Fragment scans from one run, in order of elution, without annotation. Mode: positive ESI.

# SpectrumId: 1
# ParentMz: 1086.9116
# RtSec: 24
mz | relative abundance [%]
--- | ---
922.013 | 100
923.023 | 51
429.945 | 23
791.572 | 23
797.570 | 22
1006.995 | 22
166.085 | 22
453.951 | 22
357.041 | 21
501.006 | 20
527.140 | 19
120.081 | 17
185.093 | 17
353.152 | 17
329.039 | 16
906.590 | 16
933.648 | 16
346.993 | 16
680.356 | 16
453.739 | 15
677.973 | 15
814.084 | 15
958.273 | 15
600.840 | 14
924.013 | 14
372.216 | 13
109.948 | 13
652.993 | 13
789.932 | 13
287.136 | 13
427.131 | 13
658.998 | 13
676.960 | 13
297.909 | 12
739.606 | 12
817.142 | 11
//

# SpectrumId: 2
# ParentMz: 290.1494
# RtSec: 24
mz | relative abundance [%]
--- | ---
160.134 | 100
272.155 | 97
142.120 | 47
120.927 | 35
273.213 | 34
114.076 | 32
113.081 | 31
181.061 | 30
148.056 | 30
232.966 | 29
132.081 | 28
229.110 | 28
135.115 | 27
186.003 | 27
132.103 | 26
200.969 | 26
255.129 | 26
159.014 | 26
274.108 | 26
161.063 | 25
245.111 | 25
274.220 | 25
287.025 | 25
105.990 | 25
216.972 | 25
272.187 | 25
121.043 | 24
107.087 | 23
129.065 | 23
202.125 | 23
130.058 | 22
98.100 | 21
221.137 | 21
232.781 | 21
210.125 | 20
216.749 | 20
//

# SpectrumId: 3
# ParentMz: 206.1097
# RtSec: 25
mz | relative abundance [%]
--- | ---
167.087 | 100
156.081 | 91
204.162 | 89
142.959 | 87
170.004 | 84
161.055 | 82
166.093 | 79
199.058 | 73
141.962 | 71
186.120 | 71
123.028 | 70
169.931 | 68
188.025 | 61
186.993 | 59
190.089 | 57
204.133 | 52
146.074 | 50
135.134 | 43
166.057 | 25
//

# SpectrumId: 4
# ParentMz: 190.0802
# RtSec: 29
mz | relative abundance [%]
--- | ---
172.096 | 100
188.068 | 55
143.120 | 46
155.073 | 31
180.040 | 30
133.094 | 29
142.123 | 28
145.016 | 27
149.058 | 27
172.980 | 27
140.987 | 26
103.959 | 25
144.128 | 25
125.991 | 23
132.104 | 23
162.965 | 23
173.056 | 23
130.049 | 22
145.040 | 22
170.981 | 22
188.094 | 19
115.075 | 18
144.985 | 18
//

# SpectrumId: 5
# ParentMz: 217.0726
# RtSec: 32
mz | relative abundance [%]
--- | ---
181.160 | 100
177.003 | 96
132.104 | 92
165.826 | 90
170.204 | 86
116.074 | 82
179.066 | 82
215.167 | 78
163.996 | 75
131.001 | 67
181.983 | 63
201.972 | 61
215.140 | 61
181.914 | 31
182.105 | 31
//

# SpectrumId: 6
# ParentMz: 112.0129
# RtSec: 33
mz | relative abundance [%]
--- | ---
92.010 | 100
110.063 | 94
//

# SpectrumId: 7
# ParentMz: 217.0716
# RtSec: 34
mz | relative abundance [%]
--- | ---
183.108 | 100
184.076 | 98
132.019 | 64
198.980 | 57
197.109 | 49
157.080 | 48
176.932 | 48
176.112 | 46
96.903 | 38
//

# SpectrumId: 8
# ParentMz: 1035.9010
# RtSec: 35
mz | relative abundance [%]
--- | ---
943.969 | 100
944.018 | 72
922.014 | 58
175.131 | 48
621.098 | 48
342.161 | 47
200.042 | 46
446.948 | 46
470.864 | 43
491.015 | 42
227.081 | 41
407.821 | 41
827.490 | 41
917.000 | 40
487.239 | 39
493.767 | 39
497.453 | 37
923.115 | 37
484.479 | 36
814.442 | 36
250.916 | 35
480.802 | 35
646.809 | 33
923.018 | 32
790.000 | 31
311.169 | 30
635.982 | 29
945.006 | 29
526.999 | 28
551.090 | 27
890.204 | 27
924.004 | 23
799.865 | 21
926.910 | 19
583.026 | 18
922.964 | 15
//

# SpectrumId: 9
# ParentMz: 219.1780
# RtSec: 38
mz | relative abundance [%]
--- | ---
217.110 | 100
200.025 | 43
102.036 | 37
193.042 | 34
202.119 | 32
177.006 | 30
130.062 | 29
137.021 | 27
130.967 | 26
135.004 | 24
158.966 | 22
203.027 | 22
119.940 | 21
170.069 | 9
//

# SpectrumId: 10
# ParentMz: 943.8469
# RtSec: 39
mz | relative abundance [%]
--- | ---
384.128 | 100
501.554 | 100
686.402 | 84
791.808 | 69
929.013 | 69
719.491 | 67
270.129 | 57
512.944 | 57
855.705 | 47
439.777 | 45
734.840 | 41
660.849 | 31
//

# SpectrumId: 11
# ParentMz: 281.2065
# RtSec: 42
mz | relative abundance [%]
--- | ---
265.251 | 100
279.140 | 84
147.084 | 59
199.168 | 57
191.042 | 55
213.084 | 54
113.094 | 52
238.135 | 50
279.226 | 49
263.106 | 48
167.182 | 47
164.984 | 45
265.141 | 45
279.090 | 45
222.987 | 43
130.992 | 37
135.124 | 35
143.140 | 34
187.036 | 33
120.084 | 25
207.098 | 17
//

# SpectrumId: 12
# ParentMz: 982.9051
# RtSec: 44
mz | relative abundance [%]
--- | ---
921.998 | 100
876.573 | 47
893.668 | 43
902.585 | 42
865.039 | 41
922.986 | 41
765.847 | 37
761.321 | 36
857.440 | 36
944.002 | 36
709.928 | 32
896.144 | 32
856.024 | 32
881.885 | 31
921.741 | 31
785.017 | 29
892.115 | 29
323.002 | 26
976.864 | 26
641.020 | 25
922.052 | 25
881.566 | 24
693.910 | 23
980.070 | 22
923.985 | 17
785.067 | 16
446.935 | 15
835.425 | 14
952.803 | 13
943.696 | 7
162.213 | 4
//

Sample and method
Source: Homo sapiens
MS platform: maXis
Preparation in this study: Moist swabs (50% ethanol), extracted in ethanol-water (1:1); reverse-phase C18 LC, ESI positive, Bruker maXis Impact MS/MS.
Clinical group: healthy
Method: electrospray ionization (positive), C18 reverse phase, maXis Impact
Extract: ethanol-water (1:1)
Material: skin swab
Data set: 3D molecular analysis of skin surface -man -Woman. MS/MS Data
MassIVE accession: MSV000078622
